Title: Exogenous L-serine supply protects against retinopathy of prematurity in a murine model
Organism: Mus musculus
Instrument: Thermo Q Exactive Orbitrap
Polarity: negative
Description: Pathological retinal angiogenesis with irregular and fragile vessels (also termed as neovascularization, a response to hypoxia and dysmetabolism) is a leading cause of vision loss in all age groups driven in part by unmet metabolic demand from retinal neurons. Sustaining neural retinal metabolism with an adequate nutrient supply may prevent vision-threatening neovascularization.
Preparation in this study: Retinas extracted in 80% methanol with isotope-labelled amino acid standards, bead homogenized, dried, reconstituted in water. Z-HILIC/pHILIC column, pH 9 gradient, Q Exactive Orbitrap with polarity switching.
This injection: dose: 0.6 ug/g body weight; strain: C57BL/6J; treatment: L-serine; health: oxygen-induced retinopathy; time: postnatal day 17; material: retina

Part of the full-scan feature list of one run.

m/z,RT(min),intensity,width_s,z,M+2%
238.0059,8.88,2.0e4,8,-,-
290.0869,8.88,1.8e4,8,-,-
376.1171,8.88,1.7e4,11,-,-
194.9952,8.88,1.3e4,8,-,-
250.9803,8.90,9.5e4,18,-,-
239.0023,8.90,7.2e4,10,-,-
166.9823,8.90,6.3e4,73,-,-
258.9199,8.90,5.8e4,8,-,-
119.0336,8.90,5.4e4,8,-,-
155.0447,8.90,5.4e4,19,-,-
330.9177,8.90,5.4e4,7,1,42
312.9071,8.90,4.2e4,8,1,53
252.9773,8.90,3.7e4,19,-,-
245.0419,8.90,2.6e4,8,-,-
215.0314,8.90,2.4e4,7,-,-
108.9006,8.90,2.2e4,14,-,-
117.0179,8.90,2.1e4,12,-,-
110.8976,8.90,1.9e4,15,-,-
276.9767,8.90,1.9e4,7,-,-
243.0262,8.90,1.8e4,11,-,-
316.9797,8.90,1.6e4,7,-,-
302.0649,8.90,1.6e4,11,-,-
280.9365,8.90,1.6e4,8,-,-
279.0377,8.90,1.5e4,18,-,-
152.8822,8.90,1.4e4,15,-,-
287.9103,8.90,1.4e4,7,-,-
150.8851,8.90,1.4e4,15,-,-
300.9668,8.90,1.4e4,7,-,-
634.0685,8.90,1.3e4,9,-,-
329.9213,8.90,1.2e4,5,-,-
307.0659,8.92,9.2e4,9,1,-
286.9107,8.92,9.0e4,8,-,-
98.9655,8.92,8.3e4,14,-,-
220.9696,8.92,5.6e4,11,-,-
241.0291,8.92,4.7e4,12,-,-
226.0110,8.92,4.6e4,22,-,-
288.9077,8.92,4.6e4,8,-,-
209.9328,8.92,4.4e4,18,-,-
268.0486,8.92,3.5e4,23,-,-
134.0458,8.92,2.1e4,15,-,-
222.9666,8.92,2.0e4,14,-,-
146.8652,8.92,1.9e4,8,-,-
276.9305,8.92,1.9e4,7,-,-
233.9229,8.92,1.9e4,10,-,-
211.9298,8.92,1.8e4,16,-,-
293.0273,8.92,1.7e4,18,-,-
257.9236,8.92,1.6e4,7,-,-
248.0585,8.92,1.6e4,9,-,-
144.8681,8.92,1.5e4,8,-,-
336.8973,8.92,1.4e4,12,-,-
212.9270,8.92,1.4e4,8,-,-
130.9558,8.92,1.4e4,12,-,-
234.9202,8.92,1.3e4,8,-,-
154.0131,8.94,5.1e4,7,-,-
162.0393,8.94,4.4e4,7,-,-
256.0582,8.94,3.5e4,11,-,-
204.0322,8.94,2.5e4,14,-,-
84.9500,8.94,2.5e4,9,-,-
135.8933,8.94,1.3e4,13,-,-
82.9529,8.97,7.2e4,11,-,-
112.9866,8.97,1.9e4,15,-,-
340.0417,8.99,3.0e4,7,-,-
108.0187,8.99,1.5e4,7,-,-
161.0076,8.99,1.3e4,37,-,-
342.0386,8.99,1.2e4,8,-,-
134.0454,9.01,1.9e4,4,-,-
603.1483,9.03,7.4e4,16,-,-
302.9948,9.03,2.8e4,8,-,-
223.0268,9.03,1.2e4,6,-,-
150.9930,9.06,9.8e4,8,-,-
91.0289,9.06,8.9e4,7,-,-
344.0390,9.06,1.3e4,9,-,-
151.9909,9.06,1.2e4,5,-,-
320.0391,9.08,3.3e4,17,-,-
281.9988,9.10,8.8e4,13,1,-
211.0381,9.10,8.7e4,15,-,-
226.0377,9.10,6.0e4,26,-,-
185.0111,9.10,5.4e4,9,-,-
277.0853,9.10,4.5e4,9,-,-
108.0188,9.10,2.9e4,7,-,-
604.1517,9.10,1.7e4,13,-,-
272.0221,9.10,1.3e4,9,-,-
133.0141,9.13,9.4e4,12,-,-
602.1553,9.13,4.7e4,16,-,-
289.1028,9.13,4.0e4,9,-,-
88.0391,9.13,3.9e4,9,-,-
131.0446,9.13,1.9e4,8,-,-
345.0789,9.13,1.5e4,13,-,-
304.0651,9.15,1.1e5,21,1,-
127.8959,9.15,8.5e4,47,-,-
848.2659,9.15,5.9e4,12,1,-
418.1203,9.15,2.8e4,10,-,-
334.9901,9.15,2.5e4,9,-,-
238.0490,9.15,1.9e4,24,-,-
88.4897,9.15,1.2e4,7,-,-
338.0406,9.15,1.2e4,15,-,-
285.5348,9.17,1.6e4,9,-,-
78.3854,9.17,1.3e4,8,-,-
134.0458,9.19,3.3e4,27,-,-
68.0129,9.19,2.9e4,18,-,-
117.0192,9.19,2.2e4,16,-,-
279.0516,9.19,1.2e4,8,-,-
572.0786,9.21,1.0e5,10,1,-
239.0023,9.21,5.0e4,10,-,-
108.0190,9.21,4.1e4,20,-,-
587.1566,9.21,3.7e4,20,1,-
161.0455,9.21,2.7e4,20,-,-
327.0556,9.21,2.6e4,13,-,-
106.0593,9.21,2.3e4,8,-,-
200.0927,9.21,1.9e4,24,-,-
106.0201,9.21,1.8e4,36,-,-
119.0236,9.21,1.7e4,24,-,-
201.0769,9.21,1.5e4,24,-,-
701.2119,9.21,1.4e4,6,-,-
203.0924,9.21,1.4e4,32,-,-
316.9796,9.21,1.3e4,13,-,-
191.0546,9.26,6.1e4,10,1,-
230.0657,9.26,1.8e4,10,-,-
107.0430,9.28,9.9e4,32,-,-
163.0611,9.28,9.0e4,29,-,-
252.0647,9.28,6.5e4,19,1,-
159.0661,9.28,5.7e4,20,1,-
160.0501,9.28,2.6e4,20,-,-
187.0611,9.28,2.5e4,22,-,-
282.1702,9.28,2.1e4,5,-,-
173.0455,9.28,1.9e4,18,-,-
156.0552,9.28,1.6e4,20,-,-
84.0190,9.28,1.2e4,16,-,-
332.1240,9.30,4.4e4,9,1,-
202.0719,9.30,3.1e4,29,-,-
152.9942,9.30,2.7e4,8,-,-
121.0281,9.30,2.2e4,39,-,-
106.0196,9.30,2.2e4,11,-,-
173.0820,9.30,1.9e4,28,-,-
183.0661,9.30,1.9e4,29,-,-
269.0534,9.30,1.8e4,14,-,-
214.0721,9.30,1.8e4,21,-,-
106.0596,9.30,1.6e4,19,-,-
204.0876,9.30,1.6e4,35,-,-
222.0969,9.30,1.6e4,24,-,-
89.0133,9.30,1.6e4,21,-,-
258.0732,9.30,1.2e4,29,-,-
194.9044,9.32,1.6e4,10,-,-
194.9384,9.32,1.6e4,9,-,-
233.0767,9.32,1.5e4,11,-,-
116.9271,9.34,4.6e4,14,-,-
173.9560,9.37,2.3e4,15,1,-
221.7992,9.39,4.2e4,47,-,-
166.0165,9.39,2.1e4,34,-,-
174.9533,9.39,1.7e4,13,-,-
143.0447,9.39,1.5e4,16,-,-
225.7944,9.41,3.0e4,46,-,-
224.8021,9.41,2.2e4,48,-,-
333.0485,9.41,1.2e4,7,-,-
224.0551,9.43,2.3e4,8,-,-
149.0456,9.43,2.1e4,22,-,-
256.0580,9.43,1.5e4,15,-,-
210.9815,9.45,1.5e4,15,-,-
223.7971,9.48,5.1e4,46,-,-
208.9845,9.48,3.9e4,15,-,-
346.0545,9.48,2.7e4,13,-,-
94.9960,9.48,1.8e4,30,-,-
187.1073,9.48,1.7e4,19,-,-
125.0342,9.50,1.5e4,17,-,-
175.0613,9.52,2.7e4,16,-,-
134.0457,9.52,1.8e4,12,-,-
244.9722,9.52,1.7e4,8,-,-
161.0456,9.52,1.5e4,9,-,-
202.1070,9.55,5.8e4,20,1,-
178.0705,9.55,3.1e4,12,-,-
152.9944,9.55,2.7e4,8,-,-
151.0112,9.55,2.1e4,8,-,-
78.9578,9.55,2.0e4,11,-,-
158.1171,9.55,1.9e4,11,-,-
187.0835,9.55,1.7e4,16,-,-
171.0050,9.55,1.7e4,9,-,-
198.9998,9.55,1.5e4,10,-,-
670.3395,9.55,1.3e4,12,-,-
154.0607,9.55,1.3e4,23,-,-
158.0444,9.59,1.0e5,8,-,-
179.0546,9.59,9.3e4,17,1,-
145.0505,9.59,7.7e4,5,-,-
169.0603,9.59,2.0e4,8,-,-
187.0612,9.59,1.4e4,14,-,-
106.0599,9.59,1.2e4,8,-,-
183.0396,9.61,5.5e4,8,-,-
195.0397,9.61,1.7e4,6,-,-
189.0769,9.61,1.6e4,8,-,-
213.0504,9.61,1.5e4,8,-,-
203.0481,9.61,1.3e4,8,-,-
125.0706,9.61,1.2e4,9,-,-
174.0393,9.63,9.4e4,16,1,-
130.9972,9.63,2.9e4,16,-,-
245.1128,9.65,4.2e4,13,1,-
100.9843,9.65,1.6e4,53,-,-
94.9624,9.68,1.9e4,66,-,-
174.9533,9.68,1.5e4,21,-,-
237.8817,9.70,1.1e5,17,-,-
239.8795,9.70,5.4e4,17,-,-
165.0553,9.70,2.6e4,11,-,-
164.9788,9.70,2.4e4,6,-,-
195.0980,9.70,1.4e4,14,-,-
203.0094,9.70,1.3e4,8,-,-
194.9384,9.70,1.3e4,14,-,-
290.0328,9.70,1.2e4,7,-,-
181.0128,9.73,4.8e4,10,-,-
140.9821,9.73,2.1e4,7,-,-
154.0496,9.73,1.6e4,14,-,-
136.0390,9.75,7.3e4,13,-,-
87.0439,9.75,3.3e4,9,-,-
177.0390,9.75,1.4e4,18,-,-
195.0286,9.77,1.2e4,10,-,-
148.0614,9.80,4.9e4,13,-,-
281.0437,9.80,2.8e4,8,-,-
331.0705,9.80,1.9e4,10,-,-
217.0815,9.80,1.4e4,12,-,-
173.0440,9.80,1.4e4,8,-,-
194.9998,9.80,1.3e4,13,-,-
304.9529,9.80,1.3e4,8,-,-
302.9570,9.82,7.2e4,10,-,-
232.9234,9.82,3.4e4,6,-,-
241.8770,9.82,2.2e4,14,-,-
318.9310,9.82,2.0e4,9,-,-
280.9751,9.82,1.6e4,9,-,-
140.9824,9.84,4.7e4,11,-,-
95.9331,9.84,4.4e4,13,-,-
343.0392,9.84,2.7e4,9,-,-
218.0210,9.84,2.6e4,13,-,-
188.0548,9.84,2.1e4,10,-,-
346.8908,9.84,1.6e4,9,-,-
317.1130,9.84,1.4e4,6,-,-
230.9955,9.84,1.4e4,9,-,-
210.9999,9.86,5.7e4,9,-,-
254.0141,9.86,5.1e4,22,1,-
119.0488,9.86,4.2e4,11,-,-
99.0074,9.86,4.2e4,38,-,-
260.0222,9.86,4.1e4,7,-,-
399.0950,9.86,3.7e4,9,-,-
320.0908,9.86,3.5e4,7,-,-
180.1082,9.86,3.2e4,7,-,-
176.0548,9.86,2.5e4,10,-,-
318.0751,9.86,1.3e4,12,-,-
364.0577,9.86,1.3e4,7,-,-
383.1213,9.89,9.6e4,9,1,-
142.9971,9.89,7.2e4,12,-,-
354.0307,9.89,6.2e4,9,1,-
163.0386,9.89,5.9e4,12,1,-
194.9044,9.89,4.4e4,9,-,-
393.1485,9.89,3.1e4,9,-,-
161.0553,9.89,2.1e4,7,-,-
154.0165,9.89,1.8e4,9,-,-
228.9159,9.89,1.7e4,17,-,-
354.0816,9.89,1.5e4,7,-,-
409.1221,9.89,1.5e4,7,-,-
633.0852,9.89,1.2e4,7,-,-
189.0890,9.92,5.5e4,12,-,-
145.0504,9.92,4.9e4,6,-,-
360.0912,9.92,3.7e4,7,-,-
180.0213,9.92,3.1e4,12,-,-
151.0596,9.92,3.0e4,10,-,-
328.0329,9.92,2.3e4,8,-,-
77.9683,9.92,2.1e4,130,-,-
272.0434,9.92,2.1e4,10,-,-
180.1100,9.92,2.1e4,12,-,-
191.0658,9.92,1.6e4,7,-,-
212.0743,9.92,1.6e4,11,-,-
338.1094,9.92,1.3e4,6,-,-
241.0929,9.92,1.2e4,6,-,-
232.0813,9.94,9.2e4,7,1,-
114.0295,9.94,6.0e4,8,-,-
97.0030,9.94,3.5e4,8,-,-
307.0657,9.94,2.8e4,6,-,-
175.0594,9.94,2.3e4,10,-,-
145.0603,9.94,1.4e4,10,-,-
115.0386,9.94,1.2e4,15,-,-
216.8289,9.96,3.9e4,51,-,-
341.0712,9.96,1.4e4,17,-,-
378.0794,9.98,2.7e4,8,-,-
355.0495,9.98,2.1e4,9,-,-
356.9744,9.98,1.9e4,10,-,-
323.0273,9.98,1.7e4,6,-,-
324.0316,9.98,1.3e4,22,-,-
243.1450,10.00,2.7e4,13,-,-
371.0815,10.00,1.6e4,12,-,-
78.3852,10.00,1.2e4,19,-,-
131.0349,10.03,8.8e4,7,-,-
145.0505,10.03,8.2e4,7,1,-
130.0397,10.03,4.0e4,7,-,-
205.8657,10.03,3.9e4,60,-,-
136.0501,10.03,3.7e4,7,-,-
171.0663,10.03,3.7e4,9,-,-
189.0027,10.03,3.7e4,12,-,-
152.0372,10.03,3.5e4,8,-,-
122.0346,10.03,3.5e4,10,-,-
134.0345,10.03,3.2e4,8,-,-
90.0085,10.03,3.2e4,10,-,-
372.0297,10.03,2.5e4,12,-,-
159.0663,10.03,2.5e4,10,-,-
160.0500,10.03,1.8e4,14,-,-
121.0393,10.03,1.8e4,7,-,-
78.3856,10.03,1.6e4,14,-,-
187.0610,10.03,1.5e4,7,-,-
85.9992,10.03,1.4e4,9,-,-
828.0210,10.03,1.4e4,5,-,-
157.0129,10.03,1.4e4,10,-,-
209.0111,10.03,1.3e4,7,-,-
184.0615,10.03,1.2e4,12,-,-
115.5794,10.03,1.2e4,13,-,-
415.0450,10.03,1.2e4,5,-,-
353.9586,10.03,1.2e4,12,-,-
132.8664,10.05,9.8e4,13,-,-
134.8632,10.05,5.1e4,13,-,-
218.0090,10.05,3.5e4,9,-,-
127.0023,10.05,3.2e4,10,-,-
134.8647,10.05,2.6e4,10,-,-
394.0413,10.05,2.6e4,9,-,-
136.8616,10.05,2.6e4,7,-,-
236.0220,10.05,2.5e4,7,-,-
84.7170,10.05,2.2e4,5,-,-
79.9560,10.05,2.1e4,8,-,-
108.0189,10.05,1.9e4,19,-,-
112.9866,10.05,1.8e4,13,-,-
218.0293,10.05,1.7e4,31,-,-
278.9973,10.05,1.7e4,16,-,-
88.4904,10.05,1.5e4,10,-,-
254.0006,10.05,1.3e4,7,-,-
629.2570,10.05,1.3e4,12,-,-
197.0265,10.05,1.3e4,7,-,-
174.8557,10.05,1.2e4,12,-,-
87.0219,10.05,1.2e4,12,-,-
214.8315,10.07,1.0e5,83,-,-
234.9902,10.07,1.0e5,10,-,-
314.0176,10.07,7.9e4,9,-,-
113.0230,10.07,7.8e4,12,-,-
487.1993,10.07,7.6e4,10,1,-
515.2305,10.07,4.8e4,9,1,-
389.0116,10.07,4.3e4,10,1,-
274.9489,10.07,4.0e4,17,-,-
197.0052,10.07,3.8e4,13,-,-
393.0120,10.07,3.5e4,8,-,-
372.0596,10.07,3.4e4,8,-,-
437.0185,10.07,3.1e4,8,-,-
302.0983,10.07,2.2e4,7,-,-
484.1291,10.07,2.2e4,9,-,-
350.0478,10.07,2.1e4,8,-,-
84.7170,10.07,2.0e4,14,-,-
201.0198,10.07,1.8e4,10,-,-
375.0014,10.07,1.7e4,8,-,-
263.9563,10.07,1.7e4,12,-,-
221.9364,10.07,1.7e4,12,-,-
73.0282,10.07,1.7e4,17,-,-
78.3883,10.07,1.4e4,9,-,-
78.3871,10.07,1.4e4,12,-,-
175.6677,10.07,1.4e4,10,-,-
174.3809,10.07,1.4e4,12,-,-
135.0437,10.07,1.3e4,35,-,-
100.6829,10.07,1.2e4,9,-,-
195.9775,10.07,1.2e4,8,-,-
115.5785,10.07,1.2e4,13,-,-
212.8333,10.09,1.1e5,87,-,-
501.2150,10.09,6.1e4,10,1,-
285.0208,10.09,5.4e4,8,-,-
205.8312,10.09,4.6e4,88,-,-
203.8675,10.09,4.5e4,69,-,-
209.0289,10.09,3.4e4,14,-,-
473.1838,10.09,2.7e4,9,-,-
365.0348,10.09,2.4e4,12,-,-
571.0512,10.09,2.2e4,9,-,-
78.3862,10.09,1.9e4,10,-,-
72.9918,10.09,1.8e4,14,-,-
134.0455,10.09,1.7e4,9,-,-
69.9183,10.09,1.6e4,10,-,-
330.9782,10.09,1.5e4,14,-,-
84.7175,10.09,1.4e4,8,-,-
207.0123,10.09,1.3e4,7,-,-
574.9946,10.09,1.2e4,8,-,-
367.0506,10.11,9.2e4,19,1,-
290.0869,10.11,8.8e4,8,1,-
385.0613,10.11,2.6e4,17,-,-
224.8022,10.11,2.2e4,13,-,-
174.8980,10.11,1.6e4,10,-,-
256.9383,10.13,1.5e4,14,-,-
222.0065,10.13,1.2e4,13,-,-
119.0335,10.13,1.2e4,30,-,-
99.0438,10.15,5.4e4,8,-,-
522.0864,10.15,4.1e4,6,-,-
337.0764,10.15,4.1e4,8,-,-
220.0271,10.15,2.5e4,10,-,-
544.0679,10.15,1.8e4,4,-,-
254.0328,10.15,1.3e4,9,-,-
282.0641,10.15,1.3e4,8,-,-
131.0349,10.18,6.8e4,10,-,-
145.0505,10.18,5.9e4,8,-,-
133.9903,10.18,4.3e4,28,-,-
134.0457,10.18,2.5e4,17,-,-
165.9622,10.18,2.3e4,9,-,-
190.0718,10.18,1.9e4,17,-,-
189.0769,10.18,1.8e4,17,-,-
208.0271,10.20,4.1e4,8,-,-
159.0284,10.22,3.4e4,9,-,-
